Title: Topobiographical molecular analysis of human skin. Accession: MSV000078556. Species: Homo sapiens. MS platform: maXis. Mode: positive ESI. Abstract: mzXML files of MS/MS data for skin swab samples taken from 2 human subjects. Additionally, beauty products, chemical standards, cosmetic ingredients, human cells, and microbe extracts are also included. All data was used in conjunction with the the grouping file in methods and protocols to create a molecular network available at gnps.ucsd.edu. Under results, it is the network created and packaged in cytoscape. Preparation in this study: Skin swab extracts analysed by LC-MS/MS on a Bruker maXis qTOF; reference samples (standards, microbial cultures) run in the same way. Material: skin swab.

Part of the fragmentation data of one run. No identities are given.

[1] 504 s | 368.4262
103.058 3
167.088 3
177.074 3
209.134 3
229.216 2
244.044 3
247.235 2
321.156 3
330.693 2
352.367 2
355.062 3
365.128 2
366.139 15
366.230 3
366.274 2
368.423 100

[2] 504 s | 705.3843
201.130 6
204.156 6
236.155 6
238.071 6
239.083 7
244.996 6
271.255 6
281.047 6
361.282 6
365.137 49
366.141 12
411.243 8
427.277 6
446.946 6
585.435 15
586.441 13
587.435 9
705.380 100

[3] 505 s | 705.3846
107.087 3
166.123 3
237.071 3
239.087 4
243.124 7
365.137 27
366.140 6
411.355 3
585.432 20
586.436 13
587.447 3
601.418 5
603.433 4
604.433 4
605.458 3
625.430 3
703.542 5
705.381 100

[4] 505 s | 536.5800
105.070 7
143.107 7
198.090 7
205.011 7
209.114 8
214.211 8
219.125 7
284.295 11
285.295 11
367.178 7
382.234 7
382.385 7
451.041 8
479.328 8
486.844 8
533.343 7
533.396 7
536.577 100

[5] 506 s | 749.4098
115.112 9
125.061 11
133.085 9
137.097 9
142.938 13
159.103 9
239.090 10
254.135 9
281.191 9
308.271 9
317.203 9
501.309 9
629.461 50
630.465 27
649.475 12
747.513 9
747.589 17
749.410 100

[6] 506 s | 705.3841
195.061 5
239.086 6
243.118 4
265.102 3
337.104 8
344.922 3
361.264 7
365.133 22
409.325 4
510.719 3
541.408 4
542.420 4
584.751 3
585.432 25
586.436 20
587.436 4
703.490 5
705.379 100

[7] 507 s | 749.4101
121.097 4
159.115 3
233.177 4
274.173 3
376.213 3
377.216 3
453.350 4
541.413 3
557.386 3
604.430 3
629.459 23
630.459 17
631.418 3
647.474 3
648.471 7
649.478 3
747.632 4
749.408 100

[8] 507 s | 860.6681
97.105 9
107.085 9
179.066 8
214.048 9
219.121 8
221.130 9
237.150 9
265.217 9
489.355 11
529.316 9
603.364 11
705.380 12
779.539 13
821.593 12
843.670 10
845.657 9
857.610 10
860.659 100

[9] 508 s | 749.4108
147.116 3
163.078 3
183.105 3
283.106 3
311.291 4
405.308 4
425.331 3
437.277 4
585.427 3
629.459 28
630.466 11
631.466 5
645.462 3
648.478 8
649.475 6
719.470 3
747.520 6
749.407 100

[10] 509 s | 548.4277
117.089 11
173.154 22
214.154 13
233.175 11
243.173 15
269.717 16
277.218 15
291.217 12
295.232 13
298.737 11
530.479 9
539.916 82
540.414 73
540.916 29
542.390 45
542.902 9
543.389 10
548.429 100

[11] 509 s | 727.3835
139.113 7
214.135 8
215.143 7
270.715 7
273.183 7
288.925 7
290.715 7
291.211 7
331.732 7
337.105 100
338.108 23
338.963 7
339.111 15
622.413 11
643.531 8
647.471 32
648.475 18
707.515 7

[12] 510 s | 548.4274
115.113 12
117.090 7
173.153 30
214.155 12
231.195 6
239.240 6
241.199 11
269.719 14
270.219 6
272.195 6
277.218 7
295.226 8
539.914 72
540.415 43
540.915 31
542.387 19
542.892 13
548.426 100

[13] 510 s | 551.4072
115.110 14
173.152 25
231.199 11
269.718 14
270.215 14
295.227 18
528.983 12
539.506 11
539.914 31
540.415 49
540.915 19
541.422 16
542.388 29
542.891 16
548.427 47
548.929 92
549.431 33
551.405 100

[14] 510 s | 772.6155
110.104 5
122.066 7
133.088 5
145.119 5
164.094 5
203.015 5
203.106 5
259.168 5
309.191 5
337.109 7
408.035 6
611.524 7
691.488 7
692.510 6
755.582 12
756.582 6
770.041 5
772.614 100

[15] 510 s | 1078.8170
115.112 6
173.159 9
289.243 8
389.224 7
405.316 5
457.296 8
474.846 8
610.094 7
629.412 7
663.660 8
793.431 6
794.433 7
1015.996 7
1061.789 6
1062.754 8
1075.548 7
1075.598 6
1078.819 100

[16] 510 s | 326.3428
105.070 3
133.097 3
189.005 4
191.016 4
204.855 3
214.161 4
230.014 4
234.971 3
243.890 2
261.888 4
276.744 3
284.301 3
285.281 4
326.341 100

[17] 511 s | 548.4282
115.112 11
117.091 9
173.152 23
231.197 13
243.176 8
269.720 9
272.197 8
289.237 6
291.218 6
298.736 6
533.451 5
539.501 6
539.912 64
540.416 46
540.912 11
542.390 27
542.892 10
548.426 100

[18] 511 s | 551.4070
115.113 13
173.155 44
231.197 28
269.719 22
272.194 17
272.695 23
277.214 13
295.225 27
539.909 53
540.416 59
540.911 30
542.390 51
542.891 40
543.398 23
548.424 61
548.928 71
549.428 44
551.404 100

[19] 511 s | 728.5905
109.065 4
121.097 4
265.175 5
275.198 4
311.291 4
337.103 10
338.105 10
338.337 4
341.295 4
341.347 6
401.228 4
447.293 4
647.469 8
667.537 5
711.567 18
712.560 7
726.012 5
728.588 100

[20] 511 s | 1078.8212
117.092 5
141.114 6
175.129 6
231.198 5
243.092 5
249.199 6
286.254 6
323.126 6
392.774 5
495.304 5
580.461 6
733.564 6
978.824 5
1062.801 7
1075.841 7
1078.818 100

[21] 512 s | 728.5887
95.086 7
149.130 7
153.003 7
205.118 8
211.143 10
215.140 8
223.154 9
252.974 8
283.255 8
337.105 48
338.105 16
355.227 9
405.308 8
691.510 8
711.559 15
712.576 15
727.068 7
728.586 100

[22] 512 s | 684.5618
123.045 8
177.112 10
233.171 7
291.713 8
329.981 7
339.107 7
342.758 7
365.136 11
367.140 7
375.296 7
431.389 7
446.845 7
603.448 9
604.430 7
658.476 8
667.534 27
668.541 17
684.562 100

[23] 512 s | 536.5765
97.105 6
102.089 6
117.091 6
122.057 6
135.102 9
173.155 11
231.202 7
232.172 6
284.295 14
285.298 6
299.057 9
434.744 7
442.276 8
457.372 6
498.387 6
533.357 9
534.506 6
536.575 100

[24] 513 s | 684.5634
111.116 4
133.086 7
135.107 3
173.153 5
175.095 3
177.111 3
221.138 3
265.160 5
266.172 4
270.221 3
297.326 3
309.196 4
341.333 5
415.252 3
649.467 5
667.530 19
668.537 10
684.561 100

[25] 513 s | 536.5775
99.049 6
102.090 8
115.108 5
117.090 5
125.096 6
133.088 5
173.156 5
205.103 6
212.245 6
272.110 6
277.217 6
278.981 6
284.293 24
285.305 12
407.300 7
534.376 5
534.480 7
536.576 100

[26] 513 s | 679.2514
201.150 4
203.066 4
283.282 5
299.269 4
337.104 75
338.114 13
359.949 6
365.136 100
366.136 37
367.146 10
406.158 5
444.269 5
630.410 4
668.988 4
676.477 5
676.516 5
677.452 7
677.541 5

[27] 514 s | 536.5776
102.091 6
108.085 6
117.089 9
140.138 6
144.132 6
163.153 7
165.123 5
173.152 6
208.072 6
243.213 7
247.201 5
260.233 5
284.296 14
285.300 5
321.110 5
477.940 5
517.490 6
536.576 100

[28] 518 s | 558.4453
99.051 20
119.016 16
121.101 19
142.124 16
181.091 17
209.106 18
255.230 20
256.035 18
311.226 20
459.330 17
470.942 21
489.058 18
510.400 19
523.396 17
526.603 17
537.283 20
556.396 19
558.441 100

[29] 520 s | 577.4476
115.114 13
117.093 8
141.114 9
175.130 9
231.194 11
233.177 7
289.231 8
327.766 11
536.582 10
537.578 7
568.933 49
569.434 36
569.928 17
570.439 12
571.410 14
571.915 10
575.453 11
577.448 100

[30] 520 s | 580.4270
115.113 12
117.089 12
173.154 27
214.153 15
231.196 18
241.200 12
269.721 14
301.217 24
429.294 13
568.932 38
569.437 39
569.938 14
571.918 13
572.423 17
577.443 88
577.948 75
578.449 41
580.427 100

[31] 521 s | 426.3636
109.107 11
121.105 11
141.064 9
149.130 9
151.079 11
169.081 11
184.143 11
190.909 9
215.149 10
231.101 10
234.054 10
239.229 12
253.211 17
330.849 10
346.186 11
357.129 10
424.463 11
426.364 100

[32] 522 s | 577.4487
115.112 11
117.092 10
173.156 14
214.154 6
231.194 9
269.716 7
270.223 6
272.199 6
289.235 5
291.216 5
427.304 4
568.933 40
569.434 30
569.935 12
571.412 14
571.914 10
575.394 6
577.447 100

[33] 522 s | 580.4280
115.111 10
173.154 16
174.159 6
214.156 6
231.196 9
233.173 8
289.236 8
327.759 9
568.934 23
569.436 27
569.935 19
570.435 6
571.412 24
571.911 15
577.447 59
577.949 54
578.450 27
580.425 100

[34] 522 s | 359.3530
105.033 47
106.032 4
107.068 4
137.922 5
162.910 5
162.945 5
163.075 100
164.078 19
165.076 4
173.127 4
176.968 4
267.278 4
277.102 5
321.313 5
353.184 5

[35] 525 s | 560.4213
115.113 13
141.114 100
165.094 10
173.153 22
175.133 20
215.161 11
233.176 15
261.201 10
290.228 10
378.040 10
422.384 10
521.238 10
524.438 11
525.428 10
544.548 9
557.887 16
558.562 11
558.903 11

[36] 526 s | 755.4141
100.051 7
146.917 8
157.080 8
225.161 7
243.933 7
261.922 10
291.180 7
311.254 7
325.127 8
337.105 100
338.110 19
445.305 7
468.396 7
481.219 8
529.285 7
618.511 16
670.238 7
753.535 8

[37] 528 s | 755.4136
97.099 7
121.112 6
163.113 5
175.134 10
193.119 6
195.108 6
208.095 5
265.033 6
267.164 6
267.284 7
311.229 6
320.238 6
332.250 5
337.104 100
338.107 23
366.142 6
441.286 12
734.042 5

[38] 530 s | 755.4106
155.068 6
170.903 7
180.105 7
213.168 7
269.705 8
286.827 7
315.191 8
337.104 100
338.109 13
339.108 9
355.230 7
365.137 11
396.289 6
398.258 6
467.329 6
577.495 6
583.988 7
712.432 7

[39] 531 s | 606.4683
115.111 13
155.132 6
173.155 13
175.129 8
215.158 6
231.194 7
327.762 11
356.771 6
371.232 10
423.355 7
597.956 36
598.455 15
598.955 9
600.926 9
603.427 7
604.375 6
604.413 7
606.467 100

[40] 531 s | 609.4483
115.112 11
117.091 14
185.134 12
231.190 10
269.721 16
295.227 10
423.362 77
424.367 23
594.550 17
597.953 16
598.454 32
598.962 15
600.434 15
600.936 10
606.466 41
606.970 64
607.469 33
609.449 100

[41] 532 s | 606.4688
115.111 3
117.090 5
118.094 4
173.153 8
176.134 3
231.195 5
234.173 4
269.722 3
270.221 4
298.738 3
365.143 3
597.953 27
598.457 13
600.435 9
600.936 3
601.424 3
601.948 3
606.468 100

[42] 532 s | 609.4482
115.114 7
117.091 13
173.154 15
231.193 9
285.222 8
299.245 8
423.362 93
424.365 23
597.954 23
598.449 16
599.459 6
600.431 10
600.937 7
606.468 57
606.967 86
607.420 10
607.469 41
609.446 100

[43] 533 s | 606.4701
115.113 4
117.090 3
173.155 10
175.133 2
231.197 5
233.174 4
269.719 3
272.190 3
298.743 3
299.237 3
327.764 4
597.954 25
598.455 19
598.960 6
600.436 6
600.938 6
601.431 2
606.467 100

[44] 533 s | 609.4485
115.111 11
117.092 11
173.154 19
185.138 9
269.719 8
423.362 24
424.361 8
597.957 25
598.460 26
598.955 12
600.431 10
600.934 13
601.435 15
606.469 56
606.970 53
607.419 19
607.470 41
609.448 100

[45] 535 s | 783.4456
135.003 9
190.915 9
204.156 9
215.143 8
244.153 10
265.240 8
300.233 14
327.777 13
331.721 9
347.282 9
359.900 8
365.137 100
366.139 51
367.139 21
387.410 9
471.361 10
500.392 10
764.525 9

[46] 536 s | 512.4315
99.047 7
113.067 7
133.102 9
134.101 5
175.109 9
189.158 5
193.120 24
211.134 100
212.136 21
256.187 5
287.157 6
324.898 6
338.337 5
356.360 7
431.827 5
441.307 6
495.397 6
510.406 8

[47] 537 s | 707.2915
115.078 6
118.969 6
163.071 6
194.131 5
218.055 5
301.216 5
365.033 6
365.136 100
366.138 28
447.262 6
454.265 6
457.338 6
465.345 6
564.436 5
668.638 5
704.523 7
704.651 11
705.528 10

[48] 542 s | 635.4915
117.093 13
238.047 9
272.196 9
312.307 9
325.206 16
327.757 9
337.111 17
626.980 16
627.484 9
628.025 10
628.480 9
632.523 12
632.593 17
632.983 13
633.429 19
633.541 25
633.613 11
635.488 100

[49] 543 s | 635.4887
115.111 7
117.096 7
173.157 9
231.196 4
291.222 6
327.756 5
347.282 8
615.597 5
617.447 9
626.977 18
627.474 13
627.983 8
629.450 10
632.521 8
633.418 8
633.471 9
633.538 14
635.489 100

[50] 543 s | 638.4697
117.091 13
143.117 8
173.157 8
231.193 12
243.166 8
330.227 8
369.272 10
371.242 9
626.974 29
627.477 16
627.981 15
635.334 9
635.491 84
635.554 14
635.988 87
636.487 51
636.562 9
638.467 100

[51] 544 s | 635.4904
115.112 3
117.091 8
173.154 5
231.193 3
233.174 2
269.722 3
270.224 3
330.748 3
337.103 3
626.976 20
627.479 9
627.977 4
628.481 3
629.453 6
629.948 3
633.468 3
633.529 3
635.488 100

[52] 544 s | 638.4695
115.112 10
117.089 12
173.153 28
174.157 11
231.195 9
233.175 12
626.974 22
627.469 20
628.478 15
629.442 15
629.952 14
630.458 10
635.489 98
635.563 10
635.990 96
636.490 49
636.548 8
638.468 100

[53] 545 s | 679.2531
117.090 6
185.116 6
243.173 7
283.264 8
284.223 6
327.074 12
337.103 45
338.111 9
355.317 6
365.135 100
366.136 30
367.142 15
383.136 20
394.415 7
439.210 6
663.452 17
665.471 7
677.477 7

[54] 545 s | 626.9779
115.111 27
117.092 16
173.153 47
231.194 49
233.175 20
243.175 20
269.719 37
272.204 19
281.247 21
283.264 15
298.737 18
301.213 23
309.226 24
309.278 29
327.759 16
423.358 36
625.451 17
626.975 100

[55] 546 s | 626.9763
117.092 12
173.154 54
175.132 11
214.153 11
231.198 21
233.177 10
269.719 30
270.229 12
272.194 13
272.700 17
289.235 13
298.738 17
299.241 14
309.277 12
328.259 11
405.321 12
624.550 13
626.975 100

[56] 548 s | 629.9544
115.110 40
117.092 18
173.154 44
231.195 39
232.203 24
233.175 33
243.177 27
269.718 18
270.222 20
272.197 21
283.261 32
298.739 21
327.761 27
429.286 19
626.977 100
627.477 89
627.975 42
629.953 18

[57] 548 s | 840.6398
117.092 8
157.989 9
196.148 10
215.150 10
227.199 100
239.162 10
255.229 8
284.985 9
299.731 8
319.172 9
337.110 16
337.749 10
353.195 8
360.289 8
421.103 9
613.340 9
838.268 9
840.639 32

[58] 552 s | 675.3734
99.041 8
142.941 8
167.083 10
173.151 16
194.123 7
243.179 10
265.098 8
337.108 33
338.094 8
365.135 100
407.104 8
521.424 9
530.539 9
663.448 11
672.462 9
673.463 10
673.505 11
675.372 49

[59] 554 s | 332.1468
105.034 26
148.972 6
149.060 100
150.064 28
151.067 6
217.169 5
269.858 6
286.877 5
295.192 10
330.231 5

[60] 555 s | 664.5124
115.111 7
117.091 6
175.132 4
269.259 4
337.100 4
552.337 3
655.994 18
656.492 9
656.996 8
657.491 4
658.468 4
661.449 3
661.464 4
661.486 3
661.605 3
661.833 4
662.161 4
664.510 100
